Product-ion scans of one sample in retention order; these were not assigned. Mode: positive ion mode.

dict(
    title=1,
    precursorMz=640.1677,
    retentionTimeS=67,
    ms2={196.0596: 100, 214.1009: 53, 527.2706: 31, 427.2657: 30, 608.7095: 30, 527.4451: 27, 620.8392: 23, 612.4460: 23, 621.4642: 20, 612.2651: 20, 581.0354: 19, 196.9998: 18, 445.3978: 16, 577.0178: 15, 603.5942: 15, 549.7717: 15, 308.0861: 15, 621.8461: 12}
)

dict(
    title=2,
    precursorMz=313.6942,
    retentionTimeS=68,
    ms2={296.2973: 100, 257.2058: 39, 267.1813: 20, 297.2317: 20, 111.0880: 15, 295.1268: 13, 239.1534: 12, 151.1233: 11, 294.1588: 10, 204.8708: 9, 295.2722: 9, 287.1155: 9, 123.1421: 8, 251.2094: 8, 103.1287: 7, 268.2285: 7, 289.7747: 7, 213.1751: 7}
)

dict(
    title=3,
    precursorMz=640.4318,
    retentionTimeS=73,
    ms2={196.0356: 100, 427.1958: 33, 214.0856: 33, 527.1758: 24, 620.9124: 22, 612.2363: 20, 594.7723: 19, 578.8705: 18, 310.1240: 18, 586.7094: 17, 527.3932: 16, 621.8352: 16, 606.4017: 15, 197.0688: 14, 425.9675: 14, 350.9000: 13, 622.7988: 13, 577.3354: 13}
)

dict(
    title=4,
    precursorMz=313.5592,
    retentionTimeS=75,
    ms2={296.3224: 100, 267.1076: 26, 257.2097: 18, 297.0245: 13, 255.0530: 12, 229.1819: 12, 172.1612: 11, 217.1158: 10, 103.0636: 10, 265.9283: 9, 294.0256: 9, 294.3004: 9, 294.8543: 8, 227.1262: 8, 239.1781: 7, 271.7746: 7, 270.2094: 7, 268.9282: 6}
)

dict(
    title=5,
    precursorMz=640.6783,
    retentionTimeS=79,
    ms2={196.0986: 100, 214.0288: 47, 527.2341: 39, 592.8033: 25, 632.3655: 19, 622.9776: 17, 308.0891: 16, 434.9905: 16, 427.2730: 15, 627.1483: 14, 416.1268: 14, 588.5845: 13, 197.0754: 13, 622.1348: 13, 413.2405: 12, 618.7695: 12, 385.0217: 12, 216.0847: 11}
)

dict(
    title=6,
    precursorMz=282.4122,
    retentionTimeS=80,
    ms2={247.1435: 100, 265.1793: 84, 263.1937: 59, 149.1199: 36, 266.2478: 34, 248.1790: 29, 121.1328: 24, 204.8974: 24, 167.0981: 21, 177.2053: 21, 151.1348: 18, 245.1674: 17, 246.2704: 14, 208.2404: 13, 227.0774: 13, 221.1873: 12, 212.1451: 12, 165.1092: 12}
)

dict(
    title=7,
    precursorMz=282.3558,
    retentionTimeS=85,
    ms2={247.2227: 100, 265.2228: 99, 263.1647: 61, 135.1535: 19, 121.0880: 18, 191.1069: 16, 264.1827: 15, 163.1399: 15, 263.3153: 14, 153.0490: 11, 245.0813: 11, 111.0781: 11, 165.0884: 10, 263.7792: 10, 137.1260: 10, 199.0637: 10, 225.0624: 9, 209.1512: 9}
)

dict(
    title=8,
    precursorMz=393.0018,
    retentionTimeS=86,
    ms2={376.2117: 100, 268.1189: 95, 267.1571: 35, 148.9639: 35, 375.2046: 26, 335.0137: 22, 251.1662: 21, 269.1010: 18, 249.0575: 17, 370.6612: 16, 309.1494: 14, 336.0772: 14, 211.0972: 14, 361.1515: 13, 377.2751: 13, 249.2359: 12, 356.1044: 12, 371.3759: 11}
)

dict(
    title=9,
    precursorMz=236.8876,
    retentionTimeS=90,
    ms2={195.0410: 100, 177.0150: 80, 165.0480: 77, 207.0322: 59, 173.0740: 57, 219.0388: 44, 189.0311: 27, 202.9965: 27, 191.1285: 20, 147.1682: 17, 157.1920: 15, 131.1083: 15, 133.1309: 14, 216.8638: 13, 177.9124: 12, 175.0660: 11, 158.9436: 11, 217.1447: 11}
)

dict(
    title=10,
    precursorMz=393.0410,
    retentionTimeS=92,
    ms2={268.1176: 100, 279.0785: 50, 376.3488: 47, 251.1752: 46, 149.0068: 45, 370.6710: 33, 374.9750: 27, 335.1471: 25, 249.1174: 22, 371.1591: 21, 260.2798: 20, 278.3146: 19, 375.3299: 19, 269.0520: 18, 253.1148: 17, 267.1384: 16, 378.2961: 15, 361.0617: 15}
)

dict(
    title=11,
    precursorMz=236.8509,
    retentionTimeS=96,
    ms2={165.0448: 100, 207.0147: 43, 195.0386: 38, 189.0614: 38, 159.0699: 32, 218.9315: 31, 177.1742: 28, 131.0531: 27, 173.0911: 27, 193.1594: 25, 203.0469: 22, 217.1929: 20, 202.0786: 19, 191.1177: 15, 176.9434: 12, 175.0855: 11, 174.1468: 9, 176.0616: 8}
)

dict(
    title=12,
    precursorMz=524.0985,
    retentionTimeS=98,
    ms2={506.0738: 100, 349.0142: 30, 507.0313: 26, 487.9956: 19, 330.9785: 12, 366.1229: 11, 350.0363: 8, 347.9863: 8, 478.0692: 7, 367.0544: 6, 463.0307: 6, 331.9953: 5, 192.9281: 5, 463.9883: 5, 507.2446: 5, 460.0821: 4}
)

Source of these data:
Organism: Fungi
Acquired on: amaZon X
Preparation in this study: Crude extracts of fungal strains in pure culture analysed by UPLC-ESI-MS/MS on an amaZon X ion trap.
Material: crude extract of pure fungal culture
Method: UPLC-ESI-MS/MS, amaZon X
Setting: root endosphere isolate
Data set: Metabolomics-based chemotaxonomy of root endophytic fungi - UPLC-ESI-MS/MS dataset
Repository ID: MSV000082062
